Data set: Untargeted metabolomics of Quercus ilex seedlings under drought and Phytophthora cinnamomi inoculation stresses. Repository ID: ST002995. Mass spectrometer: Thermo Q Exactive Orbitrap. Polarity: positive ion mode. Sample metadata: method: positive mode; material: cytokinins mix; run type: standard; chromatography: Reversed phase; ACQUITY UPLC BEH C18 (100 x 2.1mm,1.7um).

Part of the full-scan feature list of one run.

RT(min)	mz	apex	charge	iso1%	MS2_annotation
13.16	322.8814	2.0e6	-	-
13.16	324.8781	1.7e6	-	-
13.16	121.0437	1.5e6	-	-
13.16	363.1109	1.5e6	-	-
13.18	200.9834	4.4e7	1	3
13.18	98.9840	3.0e7	-	-
13.18	164.9843	2.2e7	1	3
13.18	153.0700	2.1e7	1	4
13.18	132.9581	9.4e6	-	-
13.18	149.0025	7.7e6	-	-
13.18	181.0287	6.3e6	-	-
13.18	167.0493	4.7e6	-	-
13.18	149.0185	3.6e6	-	-
13.18	209.9836	3.6e6	-	-
13.18	96.9624	1.7e6	-	-
13.19	172.9785	9.3e7	1	6
13.19	176.9742	3.5e7	-	-
13.19	181.9787	1.2e7	1	5
13.19	233.0095	6.0e6	-	-
13.19	185.9744	5.2e6	-	-
13.19	116.9903	3.3e6	-	-
13.19	226.9466	2.3e6	1	16
13.19	228.9782	1.6e6	-	-
13.20	87.0803	9.7e7	1	6	C5H11O+
13.20	101.0960	4.6e7	1	7	C6H13O+
13.20	140.9523	3.3e7	-	-
13.20	142.9493	1.7e7	1	15
13.20	149.9526	8.1e6	-	-
13.20	151.9495	4.4e6	1	17
13.20	224.9498	4.2e6	-	-
13.20	186.9677	3.5e6	-	-
13.20	173.9817	2.1e6	-	-
13.20	298.9602	1.5e6	-	-
13.20	246.9888	1.5e6	-	-
13.21	168.9571	1.8e7	1	2
13.21	75.0439	1.5e7	1	4
13.21	266.9339	3.9e6	-	-
13.21	214.9988	1.7e6	-	-
13.23	84.9595	7.9e7	-	-
13.23	130.9874	7.3e6	-	-
13.23	163.9873	5.8e6	-	-
13.23	143.9589	5.2e6	-	-
13.23	214.9626	4.1e6	-	-
13.23	238.9291	2.8e6	-	-
13.23	131.9612	2.7e6	-	-
13.23	132.9828	2.4e6	-	-
13.24	216.9993	3.6e7	1	4
13.24	249.0255	2.2e7	1	6
13.24	225.9995	3.9e6	-	-
13.24	235.0097	3.6e6	-	-
13.24	123.0127	3.0e6	-	-
13.24	116.9910	2.0e6	-	-
13.24	258.0258	2.0e6	-	-
13.24	162.9497	2.0e6	-	-
13.24	123.9825	1.9e6	-	-
13.24	90.9865	1.9e6	-	-
13.24	244.9942	1.7e6	-	-
13.24	164.9466	1.6e6	-	-
13.25	73.0647	1.3e7	1	7
13.25	214.9894	3.7e6	-	-
13.26	127.0153	1.5e7	-	-	C2H7O4P [M+H]+
13.26	148.9975	2.5e6	-	-
13.26	156.9539	2.0e6	-	-
13.29	162.9913	2.3e6	-	-
13.29	192.0082	1.9e6	-	-
13.29	182.9021	1.4e6	-	-
13.30	139.0544	1.3e7	1	3
13.30	131.0103	1.2e7	-	-
13.30	153.0336	4.1e6	-	-
13.30	240.9259	1.7e6	-	-
13.30	205.9875	1.6e6	-	-
13.32	98.9840	8.2e7	-	-
13.32	185.0418	2.5e6	-	-
13.32	216.9557	2.2e6	-	-
13.32	112.9997	2.1e6	-	-
13.32	159.9821	1.5e6	-	-
13.33	125.0388	1.5e7	1	2
13.33	182.0233	6.5e6	-	-
13.36	151.0051	1.8e7	-	-
13.36	173.9846	3.5e6	-	-
13.37	98.9840	8.4e7	-	-
13.37	118.9789	3.5e7	-	-
13.37	149.9972	5.3e6	-	-
13.37	171.0332	3.4e6	-	-
13.37	160.0054	1.9e6	-	-
13.37	230.9350	1.4e6	-	-
13.38	173.0286	3.0e7	1	4
13.38	196.0029	2.8e7	-	-
13.38	247.9741	4.6e6	-	-
13.38	119.9867	3.2e6	-	-
13.40	215.9480	1.4e7	-	-
13.40	172.0324	3.0e6	1	8
13.40	313.9247	2.1e6	-	-
13.41	161.9811	4.3e6	-	-
13.41	127.9792	4.3e6	1	4
13.41	238.9792	3.7e6	-	-
13.41	168.0077	2.4e6	-	-
13.42	136.9895	8.0e6	1	3
13.44	261.9533	3.2e6	-	-
13.44	194.0074	1.8e6	-	-
13.46	281.8985	2.9e6	-	-
13.48	163.9765	6.9e7	1	3
13.49	150.9687	1.8e6	-	-
13.50	164.9769	1.4e6	-	-
13.52	104.9632	8.2e6	1	2
13.52	145.9897	1.4e6	-	-
13.53	145.0494	5.7e6	-	-	C6H9O4+
13.57	111.0231	1.6e6	-	-
13.60	129.0544	2.3e6	-	-
13.63	98.9841	6.3e7	-	-
13.69	98.9840	7.0e7	-	-
13.69	122.9737	2.0e6	-	-
13.72	98.9841	5.9e7	-	-
13.94	98.9840	6.3e7	1	0
13.99	163.9765	3.2e7	-	-
14.21	129.0544	2.0e6	-	-
14.22	98.9840	6.0e7	-	-
14.25	163.9764	2.3e7	-	-
14.28	215.9115	1.5e6	-	-
14.36	163.9765	2.1e7	-	-
14.65	116.9858	1.8e6	-	-
14.67	129.0544	1.7e6	-	-
14.69	98.9841	4.2e7	-	-
14.69	116.9858	2.2e6	-	-
14.80	116.9857	2.2e6	-	-
14.95	116.9858	2.3e6	-	-
